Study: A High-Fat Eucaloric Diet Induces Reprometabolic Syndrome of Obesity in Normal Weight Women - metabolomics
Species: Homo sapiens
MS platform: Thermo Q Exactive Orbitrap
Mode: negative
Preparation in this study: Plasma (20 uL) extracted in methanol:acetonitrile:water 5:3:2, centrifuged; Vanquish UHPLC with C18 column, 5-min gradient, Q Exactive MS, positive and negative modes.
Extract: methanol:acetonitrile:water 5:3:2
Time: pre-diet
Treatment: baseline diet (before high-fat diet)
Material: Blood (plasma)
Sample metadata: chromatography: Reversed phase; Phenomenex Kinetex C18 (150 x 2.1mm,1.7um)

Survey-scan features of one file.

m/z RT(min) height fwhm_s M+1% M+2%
181.072 4.20 3.9e4 11 - -
192.948 4.20 3.9e4 6 - -
175.959 4.20 3.8e4 12 - -
201.904 4.20 3.6e4 10 - -
188.013 4.20 3.5e4 4 - -
276.879 4.20 3.2e4 5 - -
246.962 4.20 3.1e4 6 - -
196.072 4.20 4.0e4 18 - -
116.923 4.21 1.3e5 18 - -
270.926 4.21 3.9e4 12 - -
148.961 4.21 2.0e4 4 - -
161.893 4.22 3.6e5 30 - -
158.892 4.22 3.3e5 30 - -
200.880 4.22 7.3e4 12 - -
318.930 4.22 3.3e4 10 - -
96.976 4.22 9.5e4 16 - -
189.975 4.22 8.9e4 12 - -
172.885 4.22 5.7e4 16 - -
167.045 4.22 4.8e4 13 - -
221.068 4.22 3.0e4 11 - -
126.038 4.22 2.9e4 13 - -
171.077 4.22 2.5e4 11 - -
180.912 4.22 2.2e4 2 - -
100.998 4.24 1.3e5 2 - -
161.012 4.24 2.2e4 3 - -
130.956 4.25 1.8e4 3 - -
116.934 4.26 2.4e4 11 - -
122.043 4.26 2.2e4 5 - -
195.052 4.27 2.2e4 12 - -
132.922 4.28 2.2e5 33 - -
237.871 4.28 1.9e5 42 - -
150.889 4.28 2.7e4 12 - -
117.932 4.28 2.6e4 11 - -
181.966 4.28 2.5e4 3 - -
145.923 4.28 2.4e4 6 - -
152.082 4.28 2.2e4 4 - -
116.948 4.28 1.9e4 4 - -
145.999 4.28 1.6e4 3 - -
164.895 4.29 3.8e5 27 - -
240.871 4.29 3.0e5 39 - -
234.872 4.29 1.8e5 44 - -
242.873 4.29 1.3e5 34 - -
239.871 4.29 1.3e5 38 - -
150.937 4.29 1.1e5 15 - -
96.976 4.29 1.0e5 2 - -
121.003 4.29 3.3e4 12 - -
134.896 4.29 3.0e4 11 - -
117.931 4.29 2.7e4 11 - -
230.068 4.29 2.4e4 7 - -
292.837 4.29 2.4e4 9 - -
130.050 4.29 2.3e4 21 - -
197.067 4.29 2.3e4 9 - -
183.077 4.29 2.3e4 5 - -
144.040 4.29 2.2e4 16 - -
135.038 4.29 2.0e4 10 - -
110.071 4.29 1.9e4 3 - -
161.979 4.29 1.7e4 2 - -
198.918 4.29 2.2e4 2 - -
198.905 4.29 2.2e4 10 - -
233.924 4.29 1.6e4 3 - -
92.013 4.30 2.0e4 3 - -
77.013 4.31 1.7e4 2 - -
156.066 4.31 1.4e4 2 - -
269.983 4.31 1.6e4 7 - -
116.893 4.35 2.2e4 11 - -
296.829 4.35 2.1e4 11 - -
125.928 4.35 1.9e4 13 - -
131.081 4.35 1.5e4 5 - -
139.943 4.35 1.5e4 5 - -
253.988 4.36 1.7e4 4 - -
140.939 4.36 1.6e4 7 - -
100.925 4.37 1.9e4 14 - -
190.928 4.37 1.8e4 6 - -
201.078 4.37 1.4e4 4 - -
181.966 4.37 1.4e4 3 - -
133.922 4.37 2.6e4 15 - -
241.870 4.37 1.9e4 17 - -
161.012 4.37 1.6e4 5 - -
183.934 4.37 1.5e4 3 - -
88.039 4.39 1.2e4 6 - -
215.914 4.40 1.2e4 4 - -
253.866 4.40 1.6e4 23 - -
149.054 4.40 1.6e4 5 - -
192.928 4.40 1.6e4 5 - -
190.073 4.40 1.3e4 9 - -
238.870 4.41 2.1e5 35 - -
193.926 4.41 1.7e4 10 - -
93.044 4.41 1.7e4 7 - -
250.867 4.41 1.6e4 16 - -
145.922 4.41 1.2e4 4 - -
77.968 4.41 1.2e4 5 - -
188.057 4.44 1.4e4 12 - -
207.105 4.44 1.4e4 9 - -
118.926 4.46 1.9e5 6 - -
99.990 4.46 1.7e4 20 - -
100.022 4.46 1.2e4 3 - -
115.002 4.47 2.2e4 26 - -
124.003 4.48 1.4e4 26 - -
183.052 4.48 1.3e4 5 - -
150.946 4.48 1.2e4 5 - -
